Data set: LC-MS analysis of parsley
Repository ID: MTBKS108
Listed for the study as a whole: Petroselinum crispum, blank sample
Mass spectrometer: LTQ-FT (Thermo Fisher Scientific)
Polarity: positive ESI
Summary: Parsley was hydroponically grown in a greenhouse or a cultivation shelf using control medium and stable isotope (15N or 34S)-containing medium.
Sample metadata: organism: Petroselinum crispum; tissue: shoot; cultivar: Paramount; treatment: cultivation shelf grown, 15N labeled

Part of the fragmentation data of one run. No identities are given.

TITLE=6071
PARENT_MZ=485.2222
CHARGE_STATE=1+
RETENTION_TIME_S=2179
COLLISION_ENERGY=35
144.9381[8],
146.9465[46],
162.8422[23],
302.8539[8],
305.0634[27],
308.8797[43],
320.1603[15],
320.9706[100],
322.3413[4],
323.0855[5],
338.2619[12],
338.9209[81],
466.2825[4],
467.0407[13]

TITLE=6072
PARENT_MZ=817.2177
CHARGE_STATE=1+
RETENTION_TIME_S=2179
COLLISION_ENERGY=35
287.0801[100]

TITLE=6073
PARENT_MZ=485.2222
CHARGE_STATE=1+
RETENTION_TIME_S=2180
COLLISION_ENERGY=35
304.9387[37],
306.0031[36],
315.1384[59],
316.1108[34],
320.7232[100],
321.9216[49],
323.2487[28],
335.1166[27],
338.9369[99],
339.9695[37],
355.2686[70],
356.2024[20],
383.3117[34],
404.8363[30],
409.2783[21],
419.3375[21],
426.2359[34],
439.1551[20],
441.2741[47],
467.3398[58],
468.4055[45],
477.2514[35]

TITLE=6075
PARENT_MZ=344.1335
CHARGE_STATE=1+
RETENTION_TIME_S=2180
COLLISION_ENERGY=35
146.9517[64],
164.9709[100],
180.0207[12],
181.9681[8],
309.0096[16]

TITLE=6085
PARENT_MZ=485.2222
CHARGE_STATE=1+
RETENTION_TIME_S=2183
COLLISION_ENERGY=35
147.0704[19],
147.8336[21],
275.2533[16],
320.7359[32],
321.8447[34],
332.1363[16],
333.2501[30],
335.2305[37],
338.8815[28],
339.9976[33],
356.2928[29],
391.1383[20],
424.4853[20],
426.1349[53],
441.8004[18],
447.8080[20],
455.0724[17],
458.4122[16],
463.9757[21],
467.4514[57],
468.2749[100],
476.9786[16]

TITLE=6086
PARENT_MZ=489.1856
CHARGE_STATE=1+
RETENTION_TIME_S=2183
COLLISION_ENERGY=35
171.1388[23],
311.2535[21],
313.1848[8],
327.2503[95],
336.3583[7],
357.2489[9],
372.8962[15],
405.3633[9],
407.1604[17],
422.2536[7],
429.2434[9],
443.0074[39],
445.1646[43],
450.1321[11],
453.2932[14],
458.2552[11],
459.0965[9],
462.2552[10],
466.3930[8],
470.2086[34],
471.2979[100],
479.7895[30]

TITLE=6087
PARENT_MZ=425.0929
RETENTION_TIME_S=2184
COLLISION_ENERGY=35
226.9867[6],
230.9635[15],
243.0421[6],
261.0590[8],
263.1825[7],
264.1620[5],
279.1354[14],
287.1373[8],
303.2844[67],
305.1651[9],
320.2112[18],
321.1956[15],
337.0290[7],
343.0654[11],
352.1878[12],
361.1588[6],
378.9215[20],
381.3405[5],
389.0594[42],
406.4769[36],
407.1811[100],
415.7879[7]

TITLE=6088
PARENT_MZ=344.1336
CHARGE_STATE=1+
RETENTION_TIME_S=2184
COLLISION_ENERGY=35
146.9508[67],
164.9796[100],
180.0374[12],
181.9003[9],
308.9905[17],
326.2211[4]

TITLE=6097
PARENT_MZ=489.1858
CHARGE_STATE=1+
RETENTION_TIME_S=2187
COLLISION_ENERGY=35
309.2279[9],
311.2190[7],
327.1967[100],
443.0527[14],
445.3286[11],
453.2818[8],
470.2699[7],
471.3548[21],
479.7452[5]

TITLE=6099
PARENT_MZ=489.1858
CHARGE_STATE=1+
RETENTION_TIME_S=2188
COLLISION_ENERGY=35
153.0608[13],
171.0889[13],
253.1595[12],
314.3325[10],
326.1689[10],
327.2516[39],
328.2256[100],
342.2080[12],
357.4282[10],
359.4009[12],
392.4490[13],
420.2074[22],
427.0704[11],
436.1362[13],
443.7781[10],
444.3934[15],
445.2549[32],
446.2735[22],
471.2355[36],
472.2751[80],
473.2855[22],
481.4045[19]

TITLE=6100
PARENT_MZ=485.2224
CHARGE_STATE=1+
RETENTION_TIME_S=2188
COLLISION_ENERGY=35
147.0616[49],
306.1822[13],
308.7863[19],
309.9676[18],
321.0490[63],
322.0866[38],
323.2667[27],
332.2788[43],
333.1924[32],
335.1814[63],
336.1251[20],
338.9335[66],
339.9655[53],
361.4293[20],
404.1130[28],
421.4467[12],
426.8986[17],
449.4229[16],
467.3336[90],
468.3171[100],
470.3542[15],
476.7034[19]

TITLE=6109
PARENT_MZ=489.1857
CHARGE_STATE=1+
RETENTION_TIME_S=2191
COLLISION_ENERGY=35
309.3255[8],
311.1346[6],
327.1468[100],
443.0013[10],
445.3092[9],
453.3049[9],
470.4646[16],
471.2863[38],
477.2202[5],
479.3877[7],
480.3486[5]

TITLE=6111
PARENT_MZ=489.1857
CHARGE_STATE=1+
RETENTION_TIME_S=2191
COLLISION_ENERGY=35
152.9742[13],
311.2619[14],
315.3466[14],
327.2999[41],
328.2438[51],
332.1729[15],
358.3416[18],
359.0943[13],
381.2749[12],
389.2148[13],
402.3147[10],
404.1533[14],
430.8493[12],
443.0641[14],
445.2361[22],
446.0152[21],
454.2986[23],
462.7928[14],
471.2936[100],
472.3561[67],
473.9350[28],
477.5784[11]

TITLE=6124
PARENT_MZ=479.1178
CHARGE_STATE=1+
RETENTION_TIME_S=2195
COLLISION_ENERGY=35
317.0784[100],
469.2809[5]

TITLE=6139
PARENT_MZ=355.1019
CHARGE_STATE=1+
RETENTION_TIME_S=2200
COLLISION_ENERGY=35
162.9934[100],
193.0946[15],
337.1317[8]

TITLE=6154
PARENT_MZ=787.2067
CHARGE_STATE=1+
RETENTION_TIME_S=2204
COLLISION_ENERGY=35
287.0718[100]

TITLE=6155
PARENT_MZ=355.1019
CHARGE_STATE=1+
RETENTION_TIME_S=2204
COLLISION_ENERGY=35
162.9579[100],
193.0590[19],
337.1297[9]

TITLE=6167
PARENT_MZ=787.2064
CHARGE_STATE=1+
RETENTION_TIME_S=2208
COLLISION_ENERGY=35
287.0742[100]

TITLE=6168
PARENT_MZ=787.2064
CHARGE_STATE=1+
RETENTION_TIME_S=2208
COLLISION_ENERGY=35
287.1194[100],
288.0858[14]

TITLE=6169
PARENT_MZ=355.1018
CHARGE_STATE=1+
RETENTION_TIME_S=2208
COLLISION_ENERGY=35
162.9716[100],
192.9813[32],
337.1484[17]

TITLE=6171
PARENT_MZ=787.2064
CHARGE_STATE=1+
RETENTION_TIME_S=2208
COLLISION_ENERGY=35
287.0927[100],
288.0678[69],
289.1478[8]

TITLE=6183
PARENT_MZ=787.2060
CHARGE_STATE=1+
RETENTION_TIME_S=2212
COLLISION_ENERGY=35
287.0594[100]

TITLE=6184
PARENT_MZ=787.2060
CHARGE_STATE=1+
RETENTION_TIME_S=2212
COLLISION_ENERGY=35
287.0974[100],
288.0915[13]

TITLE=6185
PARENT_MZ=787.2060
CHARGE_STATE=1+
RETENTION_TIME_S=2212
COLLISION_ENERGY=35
287.0797[100],
288.0965[68],
289.0875[5]

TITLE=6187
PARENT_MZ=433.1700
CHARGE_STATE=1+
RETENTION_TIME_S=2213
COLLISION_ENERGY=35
126.9444[7],
139.0764[38],
157.0186[19],
167.0843[20],
173.1110[18],
185.0394[25],
230.8924[21],
259.0579[8],
271.1234[45],
276.9830[22],
291.1312[5],
301.0430[9],
319.1937[12],
329.0783[18],
349.1730[5],
373.1699[63],
379.1121[8],
387.1574[17],
388.4043[5],
389.2810[18],
397.1396[35],
415.1050[100]

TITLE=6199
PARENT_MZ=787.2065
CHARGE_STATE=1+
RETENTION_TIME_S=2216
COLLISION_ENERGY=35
287.0583[100],
288.0780[26]

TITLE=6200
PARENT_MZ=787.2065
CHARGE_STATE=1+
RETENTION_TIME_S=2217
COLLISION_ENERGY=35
287.0838[100],
288.1275[68]

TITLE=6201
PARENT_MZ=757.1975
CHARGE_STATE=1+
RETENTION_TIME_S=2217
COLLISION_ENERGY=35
287.1071[100]

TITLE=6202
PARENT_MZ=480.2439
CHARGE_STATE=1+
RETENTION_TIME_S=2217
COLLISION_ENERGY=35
258.8576[14],
265.0228[5],
283.1284[7],
295.0641[22],
317.2022[45],
318.1337[100],
346.1709[4],
347.2874[4],
361.2560[13],
363.8949[4],
403.1926[21],
422.0518[33],
433.2107[7],
434.1055[6],
444.4549[9],
445.1872[4],
449.2283[6],
453.3056[4],
461.6703[8],
462.3522[18],
463.2625[7],
471.5256[11]

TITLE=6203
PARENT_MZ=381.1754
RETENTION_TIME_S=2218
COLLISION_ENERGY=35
129.0741[49],
172.8377[40],
219.1187[6],
279.0963[5],
291.0865[6],
292.8339[6],
297.1388[6],
305.0904[6],
321.1917[23],
331.7237[10],
334.3915[4],
335.3029[7],
337.3991[6],
341.1370[6],
345.2253[9],
347.9710[5],
351.0771[4],
353.0172[31],
363.3145[100],
367.4341[4],
371.7979[5]

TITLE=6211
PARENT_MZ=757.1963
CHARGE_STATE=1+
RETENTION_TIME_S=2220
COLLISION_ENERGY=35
287.0759[100]

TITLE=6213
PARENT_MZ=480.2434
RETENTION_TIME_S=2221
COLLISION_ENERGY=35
259.0588[10],
282.9213[8],
295.0721[17],
317.1462[41],
318.1303[100],
361.1642[5],
403.2103[7],
422.1211[20],
441.7550[5],
444.1425[6],
444.9136[5],
461.4275[13],
462.2548[16],
463.2349[5],
471.3213[6]

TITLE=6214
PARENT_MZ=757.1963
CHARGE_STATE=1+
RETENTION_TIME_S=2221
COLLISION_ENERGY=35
287.0809[100],
288.0812[24]

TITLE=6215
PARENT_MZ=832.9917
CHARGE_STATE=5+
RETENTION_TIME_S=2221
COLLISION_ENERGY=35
606.8825[6],
644.6495[8],
712.8974[7],
720.7318[9],
756.8412[8],
757.5809[20],
758.8058[10],
760.1438[8],
761.0641[100],
781.6840[6],
785.5298[11],
789.1395[8],
806.7448[8],
891.3199[5],
908.8812[7],
934.9419[7],
935.8780[18],
950.0906[6],
951.0770[71],
979.7690[9],
980.4496[13],
992.4636[8]

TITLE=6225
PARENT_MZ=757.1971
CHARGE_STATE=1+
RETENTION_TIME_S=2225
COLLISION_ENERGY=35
287.0774[100]

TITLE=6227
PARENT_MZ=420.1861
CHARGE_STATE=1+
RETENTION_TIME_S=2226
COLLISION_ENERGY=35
133.0715[7],
150.0303[5],
204.9727[7],
222.9623[66],
239.9425[6],
240.8195[28],
252.8911[12],
258.1595[12],
258.8387[61],
270.7653[27],
276.8624[6],
288.1600[8],
295.1325[100],
401.2935[7],
402.7679[39]

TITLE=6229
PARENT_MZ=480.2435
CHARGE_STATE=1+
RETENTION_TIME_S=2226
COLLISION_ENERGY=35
144.9765[10],
168.9214[4],
247.0447[4],
248.8664[7],
264.9952[9],
279.2427[5],
282.8432[12],
294.9298[29],
313.0240[9],
317.0096[36],
318.0990[100],
403.7174[5],
417.4478[5],
422.0571[11],
434.0662[4],
444.5148[7],
461.4767[10],
462.2687[20],
463.3238[5],
470.8644[4]

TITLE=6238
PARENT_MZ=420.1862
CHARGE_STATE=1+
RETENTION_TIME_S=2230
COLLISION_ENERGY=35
149.9684[4],
222.9259[47],
240.1824[6],
240.9793[17],
252.7762[9],
257.8215[6],
258.7571[46],
270.1075[7],
270.8310[19],
288.1046[6],
294.8528[100]

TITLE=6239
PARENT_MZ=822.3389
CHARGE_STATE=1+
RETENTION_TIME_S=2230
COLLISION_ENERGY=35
331.1633[21],
406.1608[21],
420.0645[63],
426.4866[25],
443.2098[17],
471.0881[15],
497.1448[23],
538.9982[43],
615.5132[22],
643.8901[18],
648.4899[23],
665.4824[29],
667.6445[36],
709.6628[38],
722.3721[25],
768.7773[100],
775.4371[83],
776.9162[17],
792.6209[54],
803.4965[33],
804.5092[37],
805.9995[63]

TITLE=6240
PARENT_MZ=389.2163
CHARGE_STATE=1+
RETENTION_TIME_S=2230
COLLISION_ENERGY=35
163.1218[6],
173.1300[9],
191.0800[32],
208.9765[19],
227.1368[100],
371.1421[8]

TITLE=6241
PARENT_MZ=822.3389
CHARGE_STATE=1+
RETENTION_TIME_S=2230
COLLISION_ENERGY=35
433.2203[20],
464.4849[32],
465.5684[52],
518.4465[17],
599.3996[16],
609.3685[20],
616.5923[21],
660.3248[22],
688.9755[28],
690.3847[20],
710.0402[16],
737.5594[62],
751.7198[29],
756.3231[24],
761.5585[27],
762.5643[40],
765.1693[20],
773.7894[28],
779.4824[100],
791.6053[17],
801.6432[43],
805.1321[45]

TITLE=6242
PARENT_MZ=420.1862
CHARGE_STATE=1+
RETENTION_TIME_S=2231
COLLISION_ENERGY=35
133.0256[6],
175.1032[9],
204.8780[5],
223.0171[39],
224.0208[14],
240.2527[6],
240.8630[21],
252.9596[6],
258.0069[9],
258.8375[43],
259.8286[12],
270.3300[5],
270.9618[19],
271.9918[9],
288.1796[4],
289.1927[19],
294.8710[100],
296.0264[24],
377.3128[5],
385.0921[4],
403.2885[24],
403.9444[11]

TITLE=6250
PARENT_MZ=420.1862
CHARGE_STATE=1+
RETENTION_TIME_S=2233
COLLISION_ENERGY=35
133.0299[7],
150.0946[5],
223.1332[45],
239.9635[5],
240.8958[23],
252.9590[8],
257.9414[8],
258.7830[59],
270.3381[5],
270.9888[24],
276.9447[6],
287.9942[6],
294.2999[14],
294.9448[100],
401.9799[10],
402.7295[24]

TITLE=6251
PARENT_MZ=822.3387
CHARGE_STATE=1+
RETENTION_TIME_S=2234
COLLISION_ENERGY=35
362.4005[24],
365.0157[30],
423.5100[35],
454.3748[24],
479.1608[22],
550.9466[29],
557.2363[52],
576.1424[20],
620.6479[35],
631.4164[100],
642.3483[32],
645.3239[25],
672.8200[39],
689.1451[43],
690.4443[52],
741.6879[27],
749.6804[28],
773.7657[100],
784.2979[24],
790.8434[45],
804.1458[58],
804.7549[92]

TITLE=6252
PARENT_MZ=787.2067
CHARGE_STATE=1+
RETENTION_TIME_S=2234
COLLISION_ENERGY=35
287.0905[100]

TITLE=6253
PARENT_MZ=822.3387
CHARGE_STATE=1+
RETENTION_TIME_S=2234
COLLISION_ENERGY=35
265.2387[63],
289.1684[65],
343.1803[49],
395.1993[23],
489.3410[22],
517.3136[27],
575.3155[42],
619.3148[38],
648.2589[23],
667.2343[55],
694.1904[42],
725.8032[31],
737.5926[49],
763.7259[31],
774.6385[30],
779.4573[100],
782.4514[27],
787.3075[49],
791.2390[98],
804.8625[91],
805.5238[61],
814.1540[41]

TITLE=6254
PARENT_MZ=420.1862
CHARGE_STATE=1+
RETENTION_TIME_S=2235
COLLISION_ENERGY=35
150.0817[5],
159.1114[14],
175.0870[21],
204.9589[5],
222.9343[37],
224.1324[14],
240.2893[10],
240.9631[17],
242.0268[5],
252.7852[6],
258.1937[12],
258.9694[44],
259.9119[14],
270.8869[23],
271.7429[9],
288.2012[9],
289.2510[31],
294.8954[100],
296.0733[29],
377.1759[8],
402.4409[35],
403.4268[46]

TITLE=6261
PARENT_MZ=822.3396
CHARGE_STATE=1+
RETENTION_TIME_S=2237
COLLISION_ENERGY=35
288.1530[30],
404.1928[15],
411.4533[19],
450.5477[35],
507.4195[19],
547.7739[100],
558.1558[72],
575.4946[12],
591.4296[32],
633.6935[23],
644.2923[42],
652.8132[22],
660.3141[28],
661.6332[31],
677.7632[42],
696.1198[39],
724.4493[38],
736.3065[18],
739.9579[14],
767.5967[16],
786.2994[17],
803.1683[43]

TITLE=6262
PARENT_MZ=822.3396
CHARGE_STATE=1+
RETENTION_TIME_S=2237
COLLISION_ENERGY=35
271.1371[22],
418.4218[27],
482.5095[58],
587.8076[24],
622.1295[40],
634.5138[23],
641.4119[28],
689.6221[27],
693.2664[26],
702.7718[52],
705.3445[31],
737.4788[91],
743.0612[25],
747.3666[84],
759.2488[25],
763.5331[34],
766.1994[26],
779.4300[100],
787.6292[30],
791.3967[48],
805.2587[66],
809.9369[23]

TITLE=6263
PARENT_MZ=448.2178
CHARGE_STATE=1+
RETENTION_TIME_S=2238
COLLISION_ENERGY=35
129.0573[14],
131.0522[23],
178.1384[11],
223.0271[8],
240.8420[9],
259.0601[15],
285.0294[18],
294.9749[26],
303.1920[11],
316.2413[10],
317.1656[10],
324.9378[100],
326.1577[30],
345.0681[7],
385.2212[19],
403.2073[10],
427.1750[11],
428.2473[9],
429.2639[39],
430.2305[15],
438.2653[8],
439.1675[15]

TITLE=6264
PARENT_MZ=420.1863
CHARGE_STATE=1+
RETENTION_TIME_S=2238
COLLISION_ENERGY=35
150.0782[6],
159.0118[13],
175.1529[22],
205.0676[5],
222.9806[49],
224.1165[8],
239.7793[5],
240.7482[21],
252.7187[10],
258.7143[66],
259.8895[8],
270.9778[30],
288.1661[10],
289.1878[32],
294.3323[17],
294.9659[100],
296.0348[16],
403.4036[21]

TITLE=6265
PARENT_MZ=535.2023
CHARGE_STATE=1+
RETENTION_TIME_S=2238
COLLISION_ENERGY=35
253.1503[4],
265.1916[13],
287.1695[47],
301.1407[5],
309.3159[11],
355.2401[5],
359.1703[8],
360.4342[5],
365.2601[4],
373.2386[22],
413.1504[8],
419.3464[5],
487.9593[5],
489.0466[4],
491.4118[9],
499.2341[19],
503.2339[10],
505.4316[4],
513.3893[6],
517.0999[100],
525.6547[6],
526.4062[8]

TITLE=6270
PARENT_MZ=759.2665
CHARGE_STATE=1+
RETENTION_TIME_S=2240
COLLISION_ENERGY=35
287.0526[100],
288.1016[100],
289.1541[38],
328.9304[5],
436.3723[6],
526.8493[9],
527.5773[12],
637.5837[6],
644.7734[5],
651.3655[7],
664.0215[6],
674.1589[13],
681.4848[17],
723.1734[11],
729.4902[7],
740.1242[8],
740.9028[14],
749.5972[5]

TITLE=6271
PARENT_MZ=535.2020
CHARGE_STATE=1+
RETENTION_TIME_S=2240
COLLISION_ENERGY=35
265.2181[19],
287.1464[100],
329.0490[19],
359.2054[19],
371.0125[11],
373.1714[25],
377.2181[11],
395.1771[12],
401.1453[11],
419.2219[10],
421.2325[13],
423.1206[13],
427.5029[13],
430.7068[13],
468.2319[10],
496.7867[13],
499.0776[19],
516.2706[20],
517.1763[70],
525.7380[35],
526.5912[30],
528.6851[12]

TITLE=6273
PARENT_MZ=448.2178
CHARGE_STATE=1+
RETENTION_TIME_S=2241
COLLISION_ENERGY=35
128.9449[12],
131.1085[21],
178.2000[6],
222.8331[14],
258.7257[24],
285.1663[6],
295.0921[20],
303.1261[18],
317.1451[14],
325.0358[100],
325.9322[20],
345.2321[30],
356.9532[7],
385.2881[38],
386.2602[9],
387.4310[15],
401.2916[6],
402.4727[6],
403.2789[11],
427.1823[21],
429.2357[61],
430.2016[15]

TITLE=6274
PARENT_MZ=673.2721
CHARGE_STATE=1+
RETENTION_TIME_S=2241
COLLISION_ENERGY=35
279.2468[17],
361.1930[9],
399.2831[10],
403.2328[15],
425.0756[13],
447.4512[10],
471.4449[32],
479.6849[10],
509.6152[9],
510.2172[10],
525.6402[12],
535.8860[14],
541.2006[10],
542.2675[8],
543.3380[17],
618.2836[14],
619.6859[9],
629.5682[46],
637.5425[17],
651.4431[10],
654.5701[28],
655.4191[100]

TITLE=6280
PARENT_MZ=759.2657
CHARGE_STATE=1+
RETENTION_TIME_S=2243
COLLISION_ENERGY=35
247.1427[7],
276.9375[8],
286.9980[100],
288.0966[73],
289.2163[60],
327.2473[11],
401.2438[9],
471.1904[9],
511.2766[8],
521.1417[8],
532.3525[9],
543.2083[6],
593.3912[9],
596.4672[10],
630.4521[14],
649.9923[8],
697.4869[19],
715.3978[8],
721.1541[6],
723.9028[7],
728.3375[8],
741.4539[16]

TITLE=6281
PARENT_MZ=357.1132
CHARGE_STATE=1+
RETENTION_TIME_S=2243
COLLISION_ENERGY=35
321.1234[22],
339.0578[100]

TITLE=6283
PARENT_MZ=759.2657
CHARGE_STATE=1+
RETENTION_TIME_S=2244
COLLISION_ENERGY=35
287.1942[62],
288.0586[100],
289.0434[27],
290.1879[31],
315.1931[27],
325.2032[13],
403.3983[14],
598.5424[14],
612.4865[20],
638.0771[22],
645.4925[31],
646.7007[13],
660.4544[16],
672.4714[53],
673.7268[13],
679.5157[15],
698.7036[18],
711.1822[12],
711.9556[13],
715.2832[13],
716.8512[17],
742.3176[72]

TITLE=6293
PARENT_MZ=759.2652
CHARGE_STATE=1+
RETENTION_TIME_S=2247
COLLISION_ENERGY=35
237.1704[6],
287.1600[92],
288.1517[100],
288.9700[32],
338.3581[9],
439.6540[6],
449.2563[13],
465.3209[5],
495.1345[14],
502.1996[11],
539.5682[13],
543.2038[7],
597.3073[34],
636.5631[5],
637.6231[9],
642.3507[6],
651.5908[9],
694.0956[18],
713.3052[20],
715.3786[18],
723.2487[10],
741.3580[58]

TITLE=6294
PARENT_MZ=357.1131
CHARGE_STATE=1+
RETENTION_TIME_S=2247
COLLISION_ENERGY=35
321.1154[22],
339.0420[100]

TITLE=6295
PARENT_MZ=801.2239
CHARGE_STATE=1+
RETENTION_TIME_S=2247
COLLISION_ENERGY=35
271.1031[100]

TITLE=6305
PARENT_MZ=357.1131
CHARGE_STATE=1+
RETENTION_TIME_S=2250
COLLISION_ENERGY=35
321.1832[22],
339.1214[100]
